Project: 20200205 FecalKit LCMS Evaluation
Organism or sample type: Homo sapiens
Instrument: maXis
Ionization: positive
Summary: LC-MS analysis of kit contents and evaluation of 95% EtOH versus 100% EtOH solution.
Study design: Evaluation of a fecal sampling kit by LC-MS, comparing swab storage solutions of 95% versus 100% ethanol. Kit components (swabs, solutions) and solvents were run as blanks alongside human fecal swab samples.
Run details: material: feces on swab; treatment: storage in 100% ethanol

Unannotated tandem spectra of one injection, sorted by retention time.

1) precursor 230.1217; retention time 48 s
peak_mz, Relative
86.065, 658
87.068, 35
116.044, 102
118.059, 35
120.056, 18
129.077, 19
166.102, 185
167.104, 16
184.113, 400
185.118, 21
185.143, 25
194.096, 15
200.052, 21
211.087, 15
212.111, 21
215.075, 83
230.122, 999

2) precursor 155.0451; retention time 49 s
peak_mz, Relative
84.929, 110
96.975, 59
98.967, 61
100.914, 77
105.050, 81
110.049, 95
112.049, 71
114.041, 87
115.995, 32
118.009, 75
123.059, 79
125.941, 71
127.049, 67
136.015, 71
155.044, 999

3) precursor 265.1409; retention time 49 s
peak_mz, Relative
83.018, 64
84.051, 75
101.031, 59
109.036, 41
122.049, 44
123.063, 41
141.994, 40
142.049, 36
150.078, 37
165.080, 366
173.046, 39
180.022, 48
184.107, 43
184.999, 43
202.074, 51
206.088, 53
207.096, 40
211.020, 36
246.097, 92
247.089, 68
252.914, 37
265.140, 999

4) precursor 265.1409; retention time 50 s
peak_mz, Relative
84.050, 33
123.065, 38
125.009, 19
133.015, 22
136.051, 19
148.057, 27
150.001, 20
161.081, 28
163.063, 27
165.080, 261
166.082, 80
173.108, 22
201.989, 28
205.035, 27
209.066, 30
216.056, 22
219.062, 25
220.089, 24
236.118, 23
238.151, 22
249.102, 20
265.141, 999

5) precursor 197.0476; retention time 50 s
peak_mz, Relative
97.046, 19
120.054, 14
121.001, 8
137.056, 9
138.030, 8
140.020, 255
141.024, 20
150.067, 14
151.038, 15
151.971, 9
157.059, 11
166.003, 9
167.157, 9
169.016, 9
174.039, 8
174.089, 18
174.967, 10
175.990, 9
178.069, 10
179.077, 13
182.022, 22
197.048, 999

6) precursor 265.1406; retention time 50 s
peak_mz, Relative
101.030, 17
111.017, 20
123.030, 21
123.064, 30
136.902, 19
140.017, 21
146.060, 23
150.054, 16
151.064, 16
165.079, 184
177.079, 17
192.114, 19
197.178, 17
231.057, 19
231.090, 17
241.120, 34
243.125, 19
246.098, 30
251.028, 22
252.154, 21
254.150, 19
265.141, 999

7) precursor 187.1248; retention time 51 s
peak_mz, Relative
83.052, 65
86.064, 408
86.931, 73
97.035, 61
104.097, 61
119.952, 109
125.996, 63
126.066, 65
128.082, 389
128.914, 91
134.984, 63
140.087, 60
140.117, 134
140.995, 85
144.971, 189
145.110, 543
146.108, 68
154.100, 63
163.020, 108
169.031, 113
179.071, 93
187.125, 999

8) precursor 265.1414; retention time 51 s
peak_mz, Relative
86.066, 29
101.032, 30
118.044, 19
120.055, 26
123.038, 24
123.065, 64
144.022, 24
151.071, 19
164.116, 18
165.080, 249
175.071, 20
187.134, 22
202.081, 18
208.992, 17
231.084, 17
234.075, 32
240.892, 17
241.128, 23
246.113, 21
247.118, 19
263.128, 39
265.141, 999

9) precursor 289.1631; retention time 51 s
peak_mz, Relative
95.057, 29
101.031, 77
110.034, 30
131.055, 56
135.012, 37
139.067, 35
148.053, 36
159.055, 50
167.066, 58
175.053, 30
197.039, 30
197.061, 32
210.034, 31
218.058, 36
233.066, 35
238.988, 34
241.086, 49
270.118, 66
271.068, 39
272.078, 60
274.086, 35
289.164, 999

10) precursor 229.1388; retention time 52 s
peak_mz, Relative
86.066, 304
87.071, 22
114.069, 20
116.044, 561
117.046, 32
122.070, 20
137.039, 24
145.906, 26
164.087, 26
166.102, 228
182.104, 86
184.114, 489
185.114, 44
186.933, 28
194.102, 33
207.029, 21
211.043, 25
212.073, 21
212.111, 43
215.074, 73
217.019, 21
229.139, 999

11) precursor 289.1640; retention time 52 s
peak_mz, Relative
84.048, 40
90.945, 57
110.050, 34
126.064, 32
128.050, 31
134.070, 38
138.040, 32
144.077, 36
149.002, 32
160.087, 33
165.031, 46
173.076, 34
189.100, 68
213.137, 48
216.071, 36
227.085, 32
236.144, 34
244.081, 37
253.052, 47
253.121, 31
270.123, 33
289.162, 999

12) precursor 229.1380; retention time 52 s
peak_mz, Relative
84.049, 35
86.066, 434
101.049, 24
112.047, 26
116.044, 679
117.047, 34
121.004, 30
134.042, 33
141.031, 25
145.905, 40
152.962, 30
166.102, 188
182.067, 24
182.102, 88
184.114, 583
185.119, 29
186.939, 53
194.097, 92
195.107, 31
199.085, 27
210.001, 37
229.139, 999

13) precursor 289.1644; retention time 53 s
peak_mz, Relative
81.002, 62
99.018, 44
101.031, 58
102.036, 44
111.022, 92
121.039, 44
129.077, 42
131.058, 50
136.050, 47
136.074, 41
147.074, 82
159.054, 82
165.030, 42
189.107, 73
191.064, 58
214.072, 45
220.919, 49
273.064, 54
273.122, 68
287.107, 80
287.137, 57
289.166, 999

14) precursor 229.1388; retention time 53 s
peak_mz, Relative
86.066, 314
114.038, 27
116.044, 552
123.052, 17
128.068, 18
156.054, 16
166.100, 149
167.096, 25
169.030, 20
173.076, 17
175.070, 15
182.073, 21
182.106, 48
182.134, 19
183.061, 29
184.113, 186
211.015, 16
212.017, 30
212.037, 22
215.079, 36
227.046, 16
229.139, 999

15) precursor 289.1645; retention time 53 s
peak_mz, Relative
82.035, 54
87.011, 29
100.048, 27
101.033, 57
111.012, 27
123.014, 56
132.077, 75
137.049, 29
138.052, 29
151.067, 28
159.055, 74
165.028, 27
166.053, 29
171.100, 29
187.074, 41
197.050, 63
206.064, 37
214.070, 36
231.034, 32
235.049, 40
258.117, 29
289.164, 999

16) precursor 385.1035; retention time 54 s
peak_mz, Relative
88.014, 122
129.039, 263
132.966, 128
187.089, 159
194.095, 128
206.997, 119
218.999, 125
232.060, 119
239.079, 131
256.127, 162
288.073, 140
291.092, 125
292.976, 119
322.089, 128
324.143, 168
324.816, 144
339.155, 189
371.131, 140
371.184, 128
376.685, 144
383.188, 223
385.105, 999

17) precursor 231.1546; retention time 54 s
peak_mz, Relative
84.050, 36
85.072, 21
86.066, 183
87.070, 21
113.032, 23
114.044, 24
117.045, 62
132.076, 140
150.070, 21
166.099, 89
168.116, 40
179.057, 21
184.057, 26
184.112, 92
185.108, 22
185.147, 88
186.023, 24
187.123, 21
199.029, 21
214.908, 31
222.064, 22
231.154, 999

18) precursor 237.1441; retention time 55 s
peak_mz, Relative
84.049, 75
101.029, 239
107.058, 78
110.043, 73
114.031, 118
124.066, 77
133.062, 73
135.997, 73
137.084, 162
142.026, 432
148.974, 87
155.064, 89
164.879, 95
177.029, 142
191.947, 78
192.051, 186
198.050, 78
218.075, 93
220.083, 86
220.106, 77
223.092, 118
237.145, 999

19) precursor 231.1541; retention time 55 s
peak_mz, Relative
84.049, 20
86.066, 260
87.069, 51
116.045, 41
117.049, 90
132.076, 216
142.047, 18
166.099, 34
168.122, 56
168.881, 18
184.113, 138
185.118, 45
185.147, 171
186.073, 17
186.147, 18
192.032, 16
198.106, 16
207.037, 17
213.145, 19
215.070, 18
229.140, 21
231.154, 999

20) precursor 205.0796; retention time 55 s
peak_mz, Relative
86.065, 21
116.044, 22
117.038, 23
118.039, 179
119.040, 30
132.054, 60
142.041, 27
143.047, 21
144.053, 70
146.037, 357
158.974, 23
159.068, 38
170.038, 49
171.046, 21
188.051, 999
188.145, 21
189.054, 101
205.080, 135

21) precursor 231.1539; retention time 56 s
peak_mz, Relative
86.066, 365
116.045, 54
117.046, 60
130.063, 18
132.077, 231
143.975, 15
155.059, 15
158.957, 14
163.024, 18
166.100, 104
184.113, 212
185.115, 22
185.144, 159
186.150, 29
187.028, 15
195.038, 14
205.024, 14
211.076, 15
212.113, 21
213.139, 21
222.056, 15
231.155, 999

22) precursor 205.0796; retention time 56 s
peak_mz, Relative
115.028, 41
118.039, 159
130.039, 27
132.057, 47
142.041, 36
144.057, 110
146.036, 434
147.039, 35
159.068, 106
170.039, 49
188.051, 999
189.055, 64
205.078, 106

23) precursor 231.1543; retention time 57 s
peak_mz, Relative
84.051, 25
86.066, 508
87.069, 30
105.973, 23
116.043, 39
117.048, 34
118.060, 38
119.070, 18
132.077, 230
133.080, 37
138.105, 21
148.091, 21
166.101, 155
174.072, 25
184.114, 402
185.113, 27
185.144, 189
186.095, 21
188.089, 20
195.084, 27
208.933, 18
231.154, 999

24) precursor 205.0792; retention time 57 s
peak_mz, Relative
115.029, 27
118.038, 144
119.043, 32
132.056, 61
142.041, 31
143.050, 48
144.057, 106
145.061, 23
146.037, 349
147.039, 35
159.070, 77
170.037, 39
188.051, 999
189.052, 75
205.079, 107

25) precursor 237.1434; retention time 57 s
peak_mz, Relative
81.002, 96
83.018, 56
101.031, 146
114.027, 104
129.078, 50
136.052, 52
137.083, 262
142.026, 342
164.048, 68
166.063, 98
170.025, 119
174.116, 56
179.094, 76
185.082, 56
192.070, 50
196.071, 48
200.050, 66
216.057, 71
218.036, 59
221.001, 51
221.026, 78
237.145, 999

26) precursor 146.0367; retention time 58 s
peak_mz, Relative
81.008, 102
84.049, 65
84.930, 70
86.065, 192
98.962, 75
98.992, 90
103.981, 152
118.039, 999
119.040, 117
121.995, 270
123.989, 272
125.990, 97
129.114, 90
133.981, 72
146.037, 899

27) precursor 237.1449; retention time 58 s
peak_mz, Relative
83.016, 85
101.030, 175
114.025, 67
120.055, 140
137.011, 49
137.082, 392
138.085, 74
140.081, 55
142.025, 335
144.036, 54
161.076, 44
164.046, 163
166.067, 319
167.065, 60
170.023, 57
172.095, 51
177.036, 69
191.097, 87
197.112, 58
206.964, 46
219.030, 58
237.142, 999

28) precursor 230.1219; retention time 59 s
peak_mz, Relative
86.066, 760
97.968, 20
109.027, 18
116.044, 497
117.052, 23
122.068, 18
126.074, 19
132.077, 76
138.032, 18
148.087, 23
166.101, 227
167.104, 32
171.984, 20
176.080, 22
182.081, 21
184.079, 28
184.114, 572
185.115, 78
185.145, 82
213.060, 20
213.144, 31
230.123, 999

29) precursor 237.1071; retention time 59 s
peak_mz, Relative
80.020, 78
101.030, 216
120.054, 530
121.039, 69
131.023, 96
134.066, 73
137.083, 383
138.084, 69
142.026, 654
146.065, 80
163.015, 69
164.047, 108
166.064, 999
175.042, 69
181.022, 165
181.078, 74
191.065, 131
191.097, 145
204.047, 73
218.081, 152
219.052, 80
220.005, 90

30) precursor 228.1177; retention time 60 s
peak_mz, Relative
86.065, 895
106.034, 48
114.039, 82
116.044, 999
117.049, 89
126.040, 176
129.075, 70
140.057, 124
150.069, 80
166.100, 240
182.110, 189
184.113, 824
186.940, 74
188.956, 55
188.988, 59
193.036, 50
197.090, 59
198.027, 46
211.124, 47
212.054, 82
225.088, 46
228.118, 628

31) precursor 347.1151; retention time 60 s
peak_mz, Relative
98.032, 179
118.061, 271
136.051, 461
139.062, 158
144.038, 266
163.018, 192
167.059, 999
169.064, 163
182.059, 256
195.087, 132
201.102, 206
216.072, 132
217.066, 438
229.096, 124
230.117, 161
265.030, 166
273.114, 374
281.113, 177
283.106, 153
302.111, 153
345.082, 174
347.111, 588

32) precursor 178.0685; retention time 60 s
peak_mz, Relative
99.050, 211
103.887, 77
104.024, 539
112.902, 89
119.979, 77
124.964, 100
126.974, 94
129.076, 98
130.976, 224
131.044, 109
133.000, 83
133.078, 83
136.904, 87
142.072, 81
154.915, 87
156.997, 113
158.956, 398
160.026, 102
161.041, 279
166.002, 96
172.985, 83
178.069, 999

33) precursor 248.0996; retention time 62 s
peak_mz, Relative
84.050, 37
126.975, 32
144.037, 39
147.068, 36
158.037, 56
176.964, 41
177.971, 49
183.127, 74
186.070, 32
192.043, 33
199.090, 39
202.051, 65
203.058, 84
214.056, 53
215.061, 112
217.084, 92
220.120, 43
226.121, 33
230.089, 141
231.061, 44
231.095, 41
248.101, 999

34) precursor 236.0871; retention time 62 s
peak_mz, Relative
100.052, 49
115.013, 47
120.054, 97
123.017, 44
136.051, 36
137.061, 33
138.029, 33
139.065, 32
150.041, 160
158.956, 51
159.052, 33
161.060, 35
166.063, 423
190.025, 33
195.004, 38
198.969, 34
200.062, 147
212.097, 37
212.120, 71
218.074, 456
228.052, 36
236.088, 999

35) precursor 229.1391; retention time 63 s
peak_mz, Relative
86.065, 702
97.940, 21
97.952, 21
98.069, 21
113.956, 21
116.044, 999
117.043, 34
127.050, 22
151.055, 21
153.032, 22
154.073, 26
182.104, 48
183.095, 33
186.941, 34
195.024, 24
199.079, 22
205.967, 38
206.040, 21
210.096, 70
229.138, 735

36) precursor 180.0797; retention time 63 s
peak_mz, Relative
80.018, 23
83.017, 22
86.067, 24
105.032, 24
112.060, 20
122.032, 24
123.018, 29
124.024, 798
128.923, 20
129.076, 30
132.056, 19
139.016, 21
139.935, 23
142.036, 42
148.012, 29
148.984, 22
150.004, 23
152.088, 24
159.956, 19
163.013, 22
165.031, 26
180.080, 999

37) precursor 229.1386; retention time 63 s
peak_mz, Relative
86.065, 410
116.043, 999
117.043, 47
159.087, 22
182.108, 28
184.112, 22
186.939, 35
193.087, 22
210.063, 25
215.081, 26
229.138, 822

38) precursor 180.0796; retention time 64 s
peak_mz, Relative
81.998, 20
84.011, 20
89.026, 18
96.026, 16
100.973, 15
110.045, 22
111.062, 16
117.042, 20
118.894, 23
124.025, 458
125.025, 19
126.103, 23
128.958, 21
131.984, 35
134.071, 21
139.941, 29
154.918, 19
158.932, 22
163.004, 18
168.055, 24
169.036, 25
180.079, 999

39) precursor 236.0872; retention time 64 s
peak_mz, Relative
88.017, 35
114.037, 35
115.010, 62
120.054, 71
130.975, 35
149.035, 48
150.042, 46
151.040, 61
162.042, 38
166.065, 111
168.091, 40
176.124, 36
177.085, 47
178.032, 38
184.023, 42
190.077, 110
190.989, 48
204.000, 41
217.840, 39
218.076, 361
219.067, 51
236.089, 999

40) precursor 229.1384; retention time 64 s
peak_mz, Relative
86.065, 502
112.934, 25
116.044, 999
140.060, 21
147.088, 29
159.083, 21
165.012, 26
166.079, 25
166.098, 27
170.032, 23
182.059, 30
197.011, 29
200.051, 20
206.117, 22
210.093, 40
212.026, 40
213.147, 20
217.015, 28
229.140, 906

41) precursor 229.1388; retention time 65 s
peak_mz, Relative
86.066, 548
116.044, 999
117.046, 32
128.908, 22
166.105, 30
169.061, 31
185.037, 21
211.042, 29
229.138, 857

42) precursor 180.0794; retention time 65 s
peak_mz, Relative
83.016, 26
96.023, 23
101.028, 24
109.048, 30
123.017, 30
123.995, 14
124.024, 249
124.049, 18
125.026, 22
137.045, 35
140.978, 30
150.040, 32
151.933, 26
161.972, 18
162.026, 29
180.080, 999

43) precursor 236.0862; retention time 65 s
peak_mz, Relative
115.014, 116
123.020, 30
125.044, 26
126.949, 28
130.978, 28
150.042, 79
162.030, 26
166.069, 67
166.999, 27
172.989, 34
176.029, 29
190.077, 40
197.116, 38
202.985, 27
206.124, 29
207.017, 28
211.135, 26
217.001, 26
218.077, 357
219.076, 65
219.108, 30
236.087, 999

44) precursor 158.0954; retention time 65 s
peak_mz, Relative
84.016, 55
93.039, 32
97.939, 36
106.964, 46
112.084, 77
116.947, 61
126.053, 33
128.922, 22
130.060, 38
136.011, 17
137.041, 21
140.084, 754
140.964, 23
141.082, 32
141.093, 32
141.929, 29
158.095, 999

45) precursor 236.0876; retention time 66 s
peak_mz, Relative
84.049, 22
84.929, 45
112.049, 25
120.058, 35
123.044, 24
129.080, 34
134.039, 30
136.050, 41
137.043, 22
149.020, 21
150.046, 115
176.025, 39
177.035, 31
182.109, 26
190.078, 37
192.027, 22
192.052, 23
193.117, 23
200.062, 24
218.074, 234
219.080, 65
236.087, 999

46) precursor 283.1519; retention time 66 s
peak_mz, Relative
86.998, 36
98.072, 36
104.026, 36
120.057, 42
124.047, 41
135.043, 37
137.034, 38
147.056, 37
154.064, 60
163.105, 79
164.089, 40
168.097, 54
172.008, 41
174.004, 53
183.093, 225
193.044, 46
202.069, 56
204.059, 37
216.011, 36
252.040, 41
261.055, 37
283.152, 999

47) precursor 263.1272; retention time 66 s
peak_mz, Relative
81.013, 137
84.012, 120
86.065, 999
132.078, 134
145.114, 182
147.068, 140
166.064, 137
178.075, 134
181.071, 122
201.121, 111
204.085, 114
205.061, 174
208.132, 157
218.033, 111
222.082, 151
226.151, 120
227.071, 111
229.043, 122
231.986, 111
237.028, 122
240.021, 128
263.125, 777

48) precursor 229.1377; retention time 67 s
peak_mz, Relative
86.066, 361
87.069, 28
116.044, 999
117.048, 62
138.070, 20
186.937, 20
210.058, 20
210.094, 158
229.139, 738

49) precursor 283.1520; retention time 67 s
peak_mz, Relative
84.028, 38
110.073, 39
117.031, 37
136.050, 69
151.051, 38
155.013, 46
155.064, 95
162.048, 41
162.079, 36
175.054, 66
180.027, 42
183.091, 205
204.100, 45
211.050, 65
218.060, 38
219.953, 46
223.195, 35
237.049, 43
251.093, 36
252.081, 36
281.126, 37
283.154, 999

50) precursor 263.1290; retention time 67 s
peak_mz, Relative
80.018, 90
86.066, 999
90.950, 111
93.042, 92
123.055, 94
125.985, 97
130.976, 146
169.111, 92
175.073, 116
189.114, 99
217.036, 90
217.108, 116
221.156, 92
223.025, 104
233.059, 94
236.025, 92
239.011, 123
241.137, 94
244.098, 99
245.081, 142
247.128, 104
263.130, 156

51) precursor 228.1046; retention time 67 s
peak_mz, Relative
86.066, 545
112.054, 39
116.044, 999
128.046, 27
128.924, 24
136.091, 35
140.084, 31
150.069, 26
154.064, 50
166.067, 35
167.071, 47
168.081, 43
181.028, 29
181.065, 25
181.082, 24
182.102, 43
184.111, 37
192.084, 68
198.102, 32
209.048, 30
210.094, 399
211.092, 93

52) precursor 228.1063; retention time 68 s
peak_mz, Relative
86.066, 519
87.070, 37
100.047, 33
111.016, 35
116.044, 968
117.049, 55
128.047, 39
128.923, 31
135.038, 29
140.083, 49
145.911, 29
152.046, 31
164.084, 75
168.082, 82
186.936, 39
192.083, 73
193.094, 29
209.065, 65
210.062, 40
210.095, 999
211.098, 44
228.109, 182

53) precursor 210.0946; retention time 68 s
peak_mz, Relative
82.034, 89
86.065, 152
96.015, 105
100.050, 111
132.965, 100
138.106, 163
140.087, 94
142.013, 127
146.073, 97
151.000, 116
154.062, 108
156.050, 113
164.082, 97
166.074, 144
181.027, 97
184.100, 127
186.946, 180
187.031, 102
188.052, 125
192.078, 183
200.062, 94
210.098, 999

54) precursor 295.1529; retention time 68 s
peak_mz, Relative
86.065, 999
113.937, 145
120.053, 228
132.055, 104
136.052, 199
149.032, 201
166.062, 217
172.045, 115
182.057, 219
182.107, 145
186.069, 106
190.027, 122
195.097, 113
230.973, 129
231.093, 197
233.070, 104
234.067, 106
253.994, 145
277.103, 106
293.100, 138
293.140, 201
295.151, 676

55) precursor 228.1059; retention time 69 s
peak_mz, Relative
82.032, 27
86.065, 414
100.046, 96
101.031, 56
116.044, 999
117.051, 26
127.037, 30
129.076, 27
140.083, 31
150.070, 28
152.047, 39
164.085, 31
168.078, 85
182.099, 51
192.083, 41
196.031, 28
204.079, 26
210.054, 41
210.095, 918
211.097, 70
212.103, 37
228.106, 188

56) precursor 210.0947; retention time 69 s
peak_mz, Relative
83.019, 59
84.049, 59
97.073, 70
120.054, 82
126.985, 85
131.028, 63
132.982, 59
133.045, 61
134.994, 75
135.056, 68
137.035, 66
140.077, 59
148.941, 59
164.090, 65
165.005, 61
179.012, 59
185.063, 68
186.187, 80
188.087, 65
192.082, 108
193.081, 77
210.096, 999

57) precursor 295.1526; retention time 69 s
peak_mz, Relative
84.014, 168
86.066, 999
103.894, 119
120.060, 157
136.048, 314
149.084, 218
165.033, 182
167.062, 162
179.094, 101
181.078, 101
182.064, 126
182.108, 406
189.049, 110
233.069, 110
235.068, 123
237.038, 128
272.041, 112
275.076, 137
277.106, 193
293.080, 105
293.135, 171
295.155, 716

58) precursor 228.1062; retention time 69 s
peak_mz, Relative
82.034, 29
83.019, 25
86.066, 500
100.046, 33
101.030, 44
116.043, 858
117.052, 28
128.045, 51
129.048, 29
138.067, 47
140.082, 36
147.055, 27
152.047, 64
164.091, 33
168.081, 61
182.099, 30
192.085, 60
204.083, 20
210.096, 999
211.096, 121
228.106, 201

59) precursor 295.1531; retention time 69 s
peak_mz, Relative
86.066, 498
114.040, 67
117.050, 61
120.056, 129
121.058, 80
136.036, 224
157.041, 57
159.041, 63
164.063, 66
165.034, 55
165.080, 99
177.085, 240
179.087, 59
182.108, 155
209.079, 84
212.995, 59
237.108, 65
276.123, 81
277.047, 60
277.099, 118
293.130, 73
295.152, 999

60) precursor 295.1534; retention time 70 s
peak_mz, Relative
86.065, 999
87.069, 193
90.950, 63
114.036, 106
120.054, 110
149.036, 63
158.944, 66
177.080, 94
182.112, 288
195.091, 96
214.905, 86
217.068, 63
247.092, 81
248.116, 88
251.008, 71
275.069, 66
276.109, 66
277.098, 108
277.136, 67
278.084, 98
293.122, 98
295.154, 946

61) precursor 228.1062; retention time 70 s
peak_mz, Relative
84.050, 100
86.040, 40
86.066, 520
101.030, 53
116.043, 999
117.044, 57
127.035, 46
128.044, 100
138.065, 57
138.105, 62
140.083, 150
141.935, 44
164.047, 71
164.087, 61
166.063, 39
168.083, 86
169.083, 39
192.084, 58
210.060, 50
210.096, 857
211.101, 131
228.107, 255

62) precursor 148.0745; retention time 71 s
peak_mz, Relative
80.963, 53
85.055, 74
94.006, 83
101.031, 131
102.024, 148
105.974, 70
107.022, 49
113.031, 419
114.014, 119
119.057, 72
123.987, 186
124.023, 68
126.037, 123
140.061, 605
144.938, 63
148.074, 999

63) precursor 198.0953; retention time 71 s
peak_mz, Relative
84.930, 61
98.033, 123
99.014, 56
109.035, 68
111.977, 59
117.981, 88
122.062, 67
132.995, 70
133.926, 59
134.069, 75
138.928, 67
140.936, 58
153.066, 88
154.067, 134
156.007, 102
156.940, 126
166.024, 62
174.952, 58
175.103, 78
180.090, 268
187.041, 64
198.099, 999
